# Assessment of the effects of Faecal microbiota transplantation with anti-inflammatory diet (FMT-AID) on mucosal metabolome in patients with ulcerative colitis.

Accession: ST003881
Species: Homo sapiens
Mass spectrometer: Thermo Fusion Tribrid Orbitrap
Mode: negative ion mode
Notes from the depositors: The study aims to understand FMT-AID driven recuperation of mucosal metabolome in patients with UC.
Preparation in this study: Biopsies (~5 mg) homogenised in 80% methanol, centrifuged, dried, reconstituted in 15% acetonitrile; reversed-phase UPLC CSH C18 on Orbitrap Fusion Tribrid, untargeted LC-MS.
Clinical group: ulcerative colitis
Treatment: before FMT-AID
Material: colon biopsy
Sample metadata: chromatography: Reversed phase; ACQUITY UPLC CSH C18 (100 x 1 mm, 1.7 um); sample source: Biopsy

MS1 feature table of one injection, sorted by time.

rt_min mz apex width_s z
10.80 694.6364 9.9e3 27 -
10.80 479.3382 8.9e3 34 -
10.80 101.9412 8.3e3 9 -
10.83 509.3961 5.7e4 7 -
10.83 371.3168 5.1e4 7 -
10.83 353.2160 4.4e4 21 -
10.83 325.1737 2.3e4 68 -
10.83 449.3273 1.8e4 7 -
10.83 495.3327 1.8e4 7 -
10.83 142.9288 9.4e3 12 -
10.83 354.2041 9.0e3 23 -
10.83 441.2532 8.8e3 34 -
10.83 397.1688 8.7e3 12 -
10.83 193.0870 8.5e3 23 -
10.83 596.2929 8.0e3 11 -
10.86 435.2509 1.0e5 11 1
10.86 299.2231 4.6e4 16 -
10.86 458.2679 4.5e4 7 -
10.86 612.3314 3.5e4 9 -
10.86 557.3349 1.1e4 34 -
10.89 632.3184 8.6e4 9 -
10.89 367.2467 6.3e4 9 -
10.89 333.2204 6.1e4 11 -
10.89 554.3021 4.0e4 7 -
10.89 91.0130 3.4e4 18 -
10.89 335.2359 2.6e4 7 -
10.89 335.2176 2.2e4 9 -
10.89 747.3999 1.9e4 11 -
10.89 399.1849 1.1e4 32 -
10.89 311.2287 1.1e4 23 -
10.89 100.9444 8.8e3 11 -
10.89 153.0192 8.0e3 20 -
10.92 544.2661 7.1e4 9 -
10.92 511.2919 2.0e4 7 -
10.92 709.4074 1.6e4 18 -
10.92 130.9288 1.2e4 30 -
10.92 130.9469 1.0e4 28 -
10.95 295.2281 7.9e4 9 -
10.95 727.4183 6.7e4 9 1
10.95 489.2861 5.2e4 18 1
